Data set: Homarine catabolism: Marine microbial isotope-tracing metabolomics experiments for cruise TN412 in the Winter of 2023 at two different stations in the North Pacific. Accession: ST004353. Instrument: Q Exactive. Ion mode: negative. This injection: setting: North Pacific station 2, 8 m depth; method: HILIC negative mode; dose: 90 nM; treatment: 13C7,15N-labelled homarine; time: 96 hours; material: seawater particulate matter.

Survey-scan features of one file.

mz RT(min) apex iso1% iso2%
486.077 12.67 4.5e4 - -
240.089 12.67 4.5e4 - -
124.051 12.68 3.9e5 - -
138.030 12.68 1.2e5 - -
117.020 12.68 1.2e5 - -
115.014 12.68 7.4e4 - -
129.030 12.68 6.9e4 - -
207.088 12.68 6.4e4 - -
242.105 12.68 5.9e4 - -
149.082 12.68 5.9e4 - -
218.068 12.68 5.2e4 - -
188.082 12.68 5.1e4 - -
220.083 12.68 4.9e4 - -
153.030 12.68 4.8e4 - -
141.030 12.70 5.7e4 - -
108.044 12.70 5.5e4 - -
503.162 12.71 1.0e5 - -
181.014 12.71 8.7e4 - -
519.157 12.71 7.9e4 - -
157.011 12.71 5.0e4 - -
339.037 12.73 2.0e5 - -
355.002 12.73 7.1e4 - -
635.118 12.73 6.7e4 - -
397.014 12.73 6.1e4 - -
101.034 12.73 6.0e4 - -
203.057 12.73 5.1e4 - -
216.135 12.73 4.9e4 - -
61.002 12.74 2.6e5 - -
339.024 12.74 2.4e5 19 20
61.115 12.74 1.8e5 - -
213.089 12.74 1.0e5 - -
182.058 12.74 8.4e4 - -
172.051 12.74 7.2e4 - -
244.059 12.74 7.1e4 - -
190.062 12.74 5.3e4 - -
78.918 12.76 1.7e5 - -
177.041 12.76 7.1e4 - -
109.051 12.76 6.4e4 - -
167.057 12.76 6.1e4 - -
99.055 12.76 5.8e4 - -
118.004 12.76 5.5e4 - -
232.084 12.76 4.9e4 - -
134.054 12.76 4.6e4 - -
96.969 12.77 4.1e5 - -
160.061 12.77 1.9e5 - -
361.006 12.77 9.7e4 - -
125.071 12.77 5.1e4 - -
93.028 12.77 4.8e4 - -
217.083 12.79 7.7e4 - -
61.027 12.79 7.0e4 - -
187.081 12.79 4.9e4 - -
186.067 12.79 4.6e4 - -
139.062 12.81 4.7e4 - -
218.068 12.81 4.5e4 - -
193.071 12.82 2.4e5 - -
78.958 12.82 8.6e4 - -
112.998 12.82 5.2e4 - -
88.039 12.85 1.7e5 - -
154.011 12.85 7.3e4 - -
66.017 12.85 4.6e4 - -
172.010 12.87 1.3e5 - -
61.027 12.87 7.6e4 - -
210.078 12.88 1.5e5 - -
229.084 12.88 6.0e4 - -
112.051 12.88 5.8e4 - -
217.073 12.88 5.6e4 - -
149.082 12.88 4.8e4 - -
124.051 12.90 3.3e5 - -
61.017 12.90 2.6e5 - -
224.094 12.90 5.0e4 - -
61.017 12.93 2.8e5 - -
665.215 12.93 7.1e4 - -
61.001 12.96 3.0e5 - -
205.072 13.01 1.2e5 - -
61.004 13.01 6.8e4 - -
61.017 13.02 3.8e5 - -
214.081 13.02 1.4e5 - -
117.020 13.02 8.3e4 - -
170.046 13.02 5.8e4 - -
96.044 13.02 5.4e4 - -
142.962 13.02 4.5e4 - -
211.911 13.02 4.5e4 - -
306.050 13.04 6.1e4 - -
198.053 13.05 5.5e4 - -
197.083 13.05 5.5e4 - -
100.998 13.05 5.2e4 - -
124.014 13.05 5.2e4 - -
203.057 13.05 4.8e4 - -
341.109 13.07 4.7e4 - -
108.032 13.07 4.5e4 - -
122.054 13.10 5.1e4 - -
171.006 13.13 3.6e5 - -
416.149 13.13 1.3e5 - -
192.972 13.13 4.9e4 - -
437.115 13.16 5.4e4 - -
131.043 13.16 5.3e4 - -
119.043 13.16 4.7e4 - -
132.983 13.18 4.0e5 - -
114.019 13.18 1.6e5 - -
174.078 13.18 1.1e5 - -
178.061 13.18 1.0e5 - -
122.071 13.18 8.3e4 - -
211.073 13.18 8.2e4 - -
239.105 13.18 6.5e4 - -
201.089 13.18 5.4e4 - -
218.068 13.18 4.8e4 - -
61.005 13.18 4.7e4 - -
96.911 13.18 4.5e4 - -
218.105 13.18 4.5e4 - -
107.037 13.19 9.4e4 - -
241.084 13.19 6.1e4 - -
118.004 13.19 5.7e4 - -
227.105 13.19 5.2e4 - -
158.054 13.19 5.1e4 - -
242.105 13.19 4.8e4 - -
144.019 13.19 4.7e4 - -
155.035 13.21 7.5e4 - -
151.070 13.21 5.5e4 - -
141.020 13.21 5.4e4 - -
61.027 13.22 8.1e4 - -
258.039 13.24 6.1e4 - -
99.055 13.24 4.6e4 - -
131.060 13.24 4.5e4 - -
165.019 13.25 8.3e4 - -
141.030 13.25 7.2e4 - -
147.029 13.27 2.7e5 - -
121.028 13.27 1.3e5 - -
87.019 13.27 5.9e4 - -
606.074 13.27 5.2e4 - -
129.018 13.27 5.2e4 - -
93.028 13.28 5.1e4 - -
275.125 13.30 7.6e4 - -
323.029 13.31 1.7e5 - -
99.008 13.31 5.2e4 - -
217.072 13.35 5.5e4 - -
199.073 13.35 5.3e4 - -
257.115 13.35 5.0e4 - -
94.963 13.35 4.6e4 - -
180.957 13.38 1.1e5 - -
122.966 13.38 4.9e4 - -
61.017 13.39 3.0e5 - -
131.043 13.39 5.0e4 - -
125.071 13.39 4.7e4 - -
399.046 13.41 1.5e5 - -
167.996 13.42 1.6e5 - -
199.019 13.42 6.8e4 - -
148.112 13.42 4.5e4 - -
76.990 13.44 3.1e5 - -
145.013 13.47 3.6e5 - -
61.017 13.48 2.9e5 - -
101.023 13.48 2.1e5 - -
177.041 13.48 7.1e4 - -
190.062 13.48 6.2e4 - -
160.070 13.48 5.3e4 - -
141.965 13.48 4.5e4 - -
94.029 13.50 1.7e5 - -
165.041 13.50 5.6e4 - -
61.036 13.52 8.0e4 - -
132.039 13.52 6.3e4 - -
197.083 13.52 5.2e4 - -
188.954 13.53 6.1e4 - -
61.115 13.56 1.5e5 - -
122.054 13.56 4.7e4 - -
132.983 13.58 4.3e5 - -
91.021 13.58 1.9e5 - -
68.024 13.58 6.1e4 - -
272.924 13.58 5.9e4 - -
149.962 13.58 5.4e4 - -
151.070 13.59 4.7e4 - -
61.004 13.62 6.0e4 - -
164.057 13.64 5.2e4 - -
124.051 13.65 4.5e5 - -
333.060 13.65 3.1e5 12 -
165.077 13.65 1.4e5 - -
123.030 13.65 5.9e4 - -
251.105 13.65 5.4e4 - -
182.056 13.65 5.0e4 - -
134.054 13.67 5.5e4 - -
240.089 13.67 5.3e4 - -
207.088 13.67 4.5e4 - -
191.093 13.69 1.3e5 - -
96.019 13.69 6.7e4 - -
223.073 13.69 5.9e4 - -
109.003 13.69 5.4e4 - -
85.003 13.70 6.7e4 - -
141.066 13.70 5.7e4 - -
118.004 13.72 8.3e4 - -
135.019 13.72 7.1e4 - -
99.055 13.72 5.5e4 - -
322.045 13.73 6.8e4 - -
61.027 13.73 6.6e4 - -
117.020 13.75 1.4e5 - -
347.040 13.77 1.3e5 - -
158.055 13.77 6.1e4 - -
187.073 13.77 5.3e4 - -
168.077 13.78 7.2e4 - -
217.073 13.78 6.6e4 - -
96.032 13.78 6.1e4 - -
215.068 13.78 5.5e4 - -
69.016 13.78 5.3e4 - -
107.060 13.78 5.2e4 - -
176.065 13.78 4.9e4 - -
164.065 13.80 6.4e4 - -
229.084 13.80 6.1e4 - -
227.105 13.80 5.2e4 - -
175.024 13.81 2.0e5 - -
213.089 13.83 8.2e4 - -
117.020 13.84 9.4e4 - -
232.084 13.84 8.0e4 - -
259.023 13.84 5.5e4 - -
261.060 13.86 7.1e4 - -
182.047 13.88 6.0e4 - -
178.073 13.88 4.6e4 - -
115.003 13.89 1.1e5 - -
156.041 13.89 4.5e4 - -
165.019 13.91 3.6e5 - -
61.001 13.91 2.9e5 - -
121.029 13.91 1.6e5 - -
61.027 13.91 7.5e4 - -
103.003 13.92 2.6e5 - -
219.036 13.92 7.2e4 - -
72.992 13.94 9.8e4 - -
112.998 13.94 4.6e4 - -
168.077 13.95 6.6e4 - -
131.060 13.95 5.3e4 - -
113.035 13.97 1.6e5 - -
117.020 13.97 1.4e5 - -
93.045 13.97 9.6e4 - -
224.094 13.97 5.2e4 - -
109.051 13.97 4.9e4 - -
203.057 13.98 7.8e4 - -
180.077 13.98 6.6e4 - -
167.057 13.98 6.5e4 - -
99.055 13.98 6.4e4 - -
218.068 13.98 5.8e4 - -
61.001 14.00 4.2e5 - -
61.017 14.00 3.2e5 - -
137.035 14.00 2.3e5 - -
96.959 14.00 2.1e5 - -
100.984 14.00 2.1e5 - -
80.916 14.00 1.9e5 - -
114.019 14.00 1.8e5 - -
78.918 14.00 1.5e5 - -
142.040 14.00 1.3e5 - -
121.059 14.00 9.3e4 - -
200.057 14.00 9.1e4 - -
176.057 14.00 8.1e4 - -
149.035 14.00 8.0e4 - -
162.030 14.00 7.5e4 - -
160.070 14.00 6.2e4 - -
158.046 14.01 1.6e5 - -
156.942 14.01 1.2e5 - -
201.089 14.01 5.5e4 - -
187.073 14.01 5.3e4 - -
219.088 14.03 6.1e4 - -
187.098 14.03 5.2e4 - -
157.011 14.03 4.9e4 - -
214.081 14.05 1.1e5 - -
198.956 14.05 7.3e4 - -
108.044 14.05 5.8e4 - -
126.019 14.05 4.8e4 - -
69.008 14.06 3.4e5 - -
84.008 14.06 1.1e5 - -
84.044 14.06 8.7e4 - -
96.044 14.06 6.8e4 - -
141.030 14.06 6.7e4 - -
112.051 14.06 6.3e4 - -
168.041 14.06 5.2e4 - -
148.070 14.06 4.5e4 - -
175.062 14.08 4.5e5 16 -
108.019 14.08 4.3e5 - -
138.066 14.08 4.0e5 - -
116.024 14.08 3.4e5 - -
67.029 14.08 3.3e5 - -
177.078 14.08 3.1e5 - -
189.078 14.08 3.1e5 - -
187.062 14.08 2.4e5 - -
111.019 14.08 2.4e5 - -
134.071 14.08 2.2e5 - -
202.073 14.08 2.1e5 - -
108.056 14.08 2.1e5 - -
140.046 14.08 2.0e5 - -
94.029 14.08 2.0e5 - -
166.061 14.08 1.9e5 - -
110.043 14.08 1.8e5 - -
79.029 14.08 1.8e5 - -
139.050 14.08 1.8e5 - -
184.062 14.08 1.6e5 - -
156.056 14.08 1.6e5 - -
98.035 14.08 1.6e5 - -
174.067 14.08 1.5e5 - -
123.019 14.08 1.5e5 - -
135.067 14.08 1.5e5 - -
200.094 14.08 1.4e5 - -
178.062 14.08 1.4e5 - -
174.078 14.08 1.3e5 - -
228.089 14.08 1.2e5 - -
117.045 14.08 1.1e5 - -
196.062 14.08 1.1e5 - -
84.027 14.08 1.1e5 - -
112.039 14.08 1.0e5 - -
155.035 14.08 1.0e5 - -
94.040 14.08 1.0e5 - -
169.051 14.08 9.2e4 - -
199.073 14.08 8.2e4 - -
103.029 14.08 8.0e4 - -
185.046 14.08 7.6e4 - -
119.035 14.08 7.4e4 - -
153.066 14.08 7.1e4 - -
226.073 14.08 6.7e4 - -
172.070 14.08 6.6e4 - -
170.046 14.08 6.5e4 - -
227.105 14.08 5.9e4 - -
149.082 14.08 5.6e4 - -
217.073 14.08 5.6e4 - -
190.062 14.08 5.6e4 - -
92.013 14.08 5.4e4 - -
164.057 14.08 5.2e4 - -
162.066 14.09 4.3e5 - -
121.040 14.09 4.3e5 10 -
133.040 14.09 3.2e5 - -
146.071 14.09 3.0e5 - -
89.013 14.09 2.9e5 - -
173.046 14.09 2.5e5 - -
96.959 14.09 2.5e5 - -
164.046 14.09 2.0e5 - -
73.016 14.09 1.6e5 - -
92.032 14.09 1.4e5 - -
115.029 14.09 1.3e5 - -
147.055 14.09 9.2e4 - -
229.084 14.09 8.0e4 - -
237.089 14.09 7.8e4 - -
116.034 14.09 7.4e4 - -
146.046 14.09 6.2e4 - -
135.038 14.09 6.1e4 - -
197.083 14.09 5.9e4 - -
181.051 14.09 5.6e4 - -
144.043 14.09 4.7e4 - -
174.940 14.11 4.8e4 - -
121.028 14.14 8.7e4 - -
69.016 14.14 6.0e4 - -
192.077 14.14 5.3e4 - -
106.016 14.14 5.0e4 - -
113.035 14.15 2.0e5 - -
185.083 14.15 1.5e5 - -
66.017 14.15 6.8e4 - -
269.116 14.15 5.0e4 - -
186.067 14.15 4.8e4 - -
153.030 14.17 5.7e4 - -
134.054 14.17 5.1e4 - -
257.116 14.17 4.7e4 - -
61.036 14.18 7.8e4 - -
134.059 14.18 4.6e4 - -
137.046 14.20 1.4e5 - -
100.039 14.20 1.2e5 - -
85.040 14.20 8.5e4 - -
119.048 14.20 6.7e4 - -
136.014 14.20 5.1e4 - -
100.998 14.20 5.1e4 - -
97.040 14.22 3.4e5 - -
125.035 14.22 3.0e5 - -
135.055 14.22 2.0e5 - -
84.019 14.22 1.9e5 - -
76.003 14.22 1.7e5 - -
138.030 14.22 1.4e5 - -
85.003 14.22 8.2e4 - -
100.003 14.22 6.8e4 - -
115.050 14.22 6.1e4 - -
139.061 14.22 5.9e4 - -
178.073 14.22 5.6e4 - -
119.043 14.22 5.3e4 - -
230.068 14.22 4.9e4 - -
168.077 14.22 4.5e4 - -
131.060 14.22 4.5e4 - -
86.024 14.23 4.9e5 - -
65.997 14.23 4.8e5 - -
147.067 14.23 4.7e5 - -
111.055 14.23 4.3e5 6 -
149.046 14.23 4.0e5 - -
186.078 14.23 3.8e5 - -
98.024 14.23 3.3e5 - -
99.019 14.23 3.2e5 - -
119.024 14.23 3.2e5 - -
144.056 14.23 3.0e5 - -
96.056 14.23 2.8e5 - -
161.046 14.23 2.7e5 - -
160.051 14.23 2.7e5 - -
172.062 14.23 2.5e5 - -
198.078 14.23 2.4e5 - -
146.035 14.23 2.3e5 - -
152.046 14.23 2.1e5 - -
216.089 14.23 1.9e5 - -
150.030 14.23 1.8e5 - -
161.082 14.23 1.7e5 - -
201.078 14.23 1.6e5 - -
210.078 14.23 1.5e5 - -
135.030 14.23 1.5e5 - -
96.008 14.23 1.5e5 - -
133.059 14.23 1.5e5 - -
94.004 14.23 1.5e5 - -
